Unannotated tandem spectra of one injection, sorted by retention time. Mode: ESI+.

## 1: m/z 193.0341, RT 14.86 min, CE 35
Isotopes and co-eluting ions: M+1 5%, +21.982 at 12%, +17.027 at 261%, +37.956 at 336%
> 33 %: 174.8567. 8–33 %: 146.8695.

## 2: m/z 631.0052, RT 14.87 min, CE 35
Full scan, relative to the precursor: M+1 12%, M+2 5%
> 33 %: 439.0742. ≤ 8 %: 378.9960 420.9220 423.3627 451.0625.

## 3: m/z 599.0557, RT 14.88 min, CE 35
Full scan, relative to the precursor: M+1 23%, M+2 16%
> 33 %: 407.0651. ≤ 8 %: 389.0627 436.0250 436.9971.

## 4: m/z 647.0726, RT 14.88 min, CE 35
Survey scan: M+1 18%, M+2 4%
> 33 %: 439.0530 440.0507 455.1073 456.2229. 8–33 %: 447.6833. ≤ 8 %: 421.0418 422.4528 447.0040 454.4717 477.2360 482.3506 532.3126.

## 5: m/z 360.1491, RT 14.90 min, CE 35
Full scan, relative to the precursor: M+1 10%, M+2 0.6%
> 33 %: 325.0034 342.7481. 8–33 %: 276.8908 288.8828 306.8223 324.2230. ≤ 8 %: 126.8487 162.8617 179.8778 197.9710 258.9566 323.2119.

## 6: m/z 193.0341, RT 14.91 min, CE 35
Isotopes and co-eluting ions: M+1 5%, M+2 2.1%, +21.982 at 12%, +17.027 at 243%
> 33 %: 174.9329. 8–33 %: 146.8928. ≤ 8 %: 165.0106.

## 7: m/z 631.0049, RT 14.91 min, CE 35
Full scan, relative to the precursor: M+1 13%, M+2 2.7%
> 33 %: 439.0903. ≤ 8 %: 421.0109 585.2212.

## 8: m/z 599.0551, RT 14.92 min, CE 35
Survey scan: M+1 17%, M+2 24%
> 33 %: 407.0938. ≤ 8 %: 389.0284 435.8828 436.9060.

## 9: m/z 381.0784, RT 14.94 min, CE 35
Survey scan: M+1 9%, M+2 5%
> 33 %: 200.9745 219.0473. 8–33 %: 251.1508 362.3857 363.1479. ≤ 8 %: 233.0939 335.1092 345.0980 372.2474.

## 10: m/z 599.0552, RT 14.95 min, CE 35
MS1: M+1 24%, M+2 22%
> 33 %: 407.0184. ≤ 8 %: 389.1223.

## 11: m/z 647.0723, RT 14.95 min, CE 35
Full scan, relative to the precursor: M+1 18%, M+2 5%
> 33 %: 439.0070 440.1141 456.0697. 8–33 %: 455.0585 556.5670. ≤ 8 %: 308.3201 314.2467 422.3634 437.8230 485.3093 516.4421 518.2281.

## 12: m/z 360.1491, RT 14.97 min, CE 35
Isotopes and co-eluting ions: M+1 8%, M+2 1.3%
> 33 %: 324.8923 342.9850. 8–33 %: 288.9273 306.7965 342.2841. ≤ 8 %: 144.9405 163.0567 180.0622 198.0876.

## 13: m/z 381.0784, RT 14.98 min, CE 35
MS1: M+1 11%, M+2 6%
> 33 %: 200.9642 219.0649 251.1642. 8–33 %: 363.1327. ≤ 8 %: 233.1458 263.9237 299.1389.

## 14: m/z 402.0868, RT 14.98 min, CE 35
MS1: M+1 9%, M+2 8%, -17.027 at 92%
> 33 %: 205.0049 240.2041 339.0640. 8–33 %: 135.9334 222.7906 256.1870 289.2343 355.3610 384.2773 385.4178.

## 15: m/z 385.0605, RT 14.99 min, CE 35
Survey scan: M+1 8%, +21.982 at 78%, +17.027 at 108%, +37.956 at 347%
> 33 %: 252.8857 339.2256 367.0367. 8–33 %: 126.9071 181.1479 191.8154 196.0323 234.7494 255.2122 288.0553 309.1120 313.7260 323.2816 330.8849 338.0944 365.2593.

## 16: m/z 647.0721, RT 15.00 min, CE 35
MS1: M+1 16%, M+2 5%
> 33 %: 439.9933 454.9497 456.0599. 8–33 %: 420.9583 438.7153. ≤ 8 %: 422.1203 465.3539 471.1987.

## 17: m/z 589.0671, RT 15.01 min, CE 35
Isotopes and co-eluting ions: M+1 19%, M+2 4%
> 33 %: 409.0527 426.9936. 8–33 %: 277.0312 306.9927 336.8937 366.9941 391.0405 397.1063. ≤ 8 %: 318.9932 373.0364 396.1420 544.1324 570.3737 571.0692.

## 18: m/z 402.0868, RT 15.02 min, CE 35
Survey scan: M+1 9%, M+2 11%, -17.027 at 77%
> 33 %: 205.0517 339.1984 358.1012. 8–33 %: 251.3153 277.9710 280.2236 318.0231 320.9234 366.8523 384.4542.

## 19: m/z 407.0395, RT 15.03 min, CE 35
> 33 %: 389.0265. 8–33 %: 301.0716 371.0586. ≤ 8 %: 215.0802 345.0066.

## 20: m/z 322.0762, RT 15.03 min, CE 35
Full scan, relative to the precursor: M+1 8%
> 33 %: 129.9181. ≤ 8 %: 303.1919 304.1589.

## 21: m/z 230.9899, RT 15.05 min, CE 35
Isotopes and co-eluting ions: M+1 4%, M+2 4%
> 33 %: 143.0089 213.0611. 8–33 %: 142.0738 171.1694 173.0670 184.2272 195.2292 203.0588 212.1087 214.1824. ≤ 8 %: 71.0968 146.9523 216.1377.

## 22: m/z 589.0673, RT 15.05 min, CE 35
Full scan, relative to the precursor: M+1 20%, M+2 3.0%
> 33 %: 409.0263 426.9937. 8–33 %: 277.0039 306.9485 366.9940 391.0475 396.9728. ≤ 8 %: 319.0204 336.9778 544.1064 571.0482.

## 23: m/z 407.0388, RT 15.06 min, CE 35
> 33 %: 389.1119. 8–33 %: 301.0005 371.0266. ≤ 8 %: 214.9427 345.0919.

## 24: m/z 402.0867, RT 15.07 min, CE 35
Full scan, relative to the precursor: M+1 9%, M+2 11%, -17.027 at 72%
> 33 %: 204.9447 339.0016. 8–33 %: 340.3989 383.8321.

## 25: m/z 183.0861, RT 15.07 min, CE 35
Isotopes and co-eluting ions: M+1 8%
> 33 %: 147.0118 164.9471. 8–33 %: 98.9308. ≤ 8 %: 68.9249 104.8645 110.9126 126.9761 128.9370 141.9483 154.9942.

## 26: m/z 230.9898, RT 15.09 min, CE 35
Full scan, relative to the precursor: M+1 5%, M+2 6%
> 33 %: 142.1098 142.9637 213.1201 215.9689. 8–33 %: 71.0532 114.0110 144.0563 159.0324 170.0764 175.1720 184.1115 194.1610 202.9724 214.2017.

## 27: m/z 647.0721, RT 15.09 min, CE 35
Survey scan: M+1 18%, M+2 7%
> 33 %: 439.0474 455.1188. ≤ 8 %: 421.0541.

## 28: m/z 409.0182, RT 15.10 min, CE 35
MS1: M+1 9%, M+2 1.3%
> 33 %: 391.0089. 8–33 %: 319.1000 346.9970. ≤ 8 %: 275.0091 363.0788 373.1591.

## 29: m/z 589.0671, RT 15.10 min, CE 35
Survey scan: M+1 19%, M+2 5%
> 33 %: 409.0973 426.9786. 8–33 %: 277.0444 306.9407 336.8497 367.0458 390.9269 397.0552. ≤ 8 %: 319.0759 373.0695 544.0430 571.1035.

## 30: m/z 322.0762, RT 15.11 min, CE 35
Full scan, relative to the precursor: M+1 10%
> 33 %: 129.9138. ≤ 8 %: 303.2537 304.3393.

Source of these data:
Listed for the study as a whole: Petroselinum crispum, blank sample
MS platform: LTQ-FT (Thermo Fisher Scientific)
Sample: organism: Petroselinum crispum; cultivar: Paramount; tissue: root; treatment: cultivation shelf grown, 34S labeled
Study: LC-MS analysis of parsley
Accession: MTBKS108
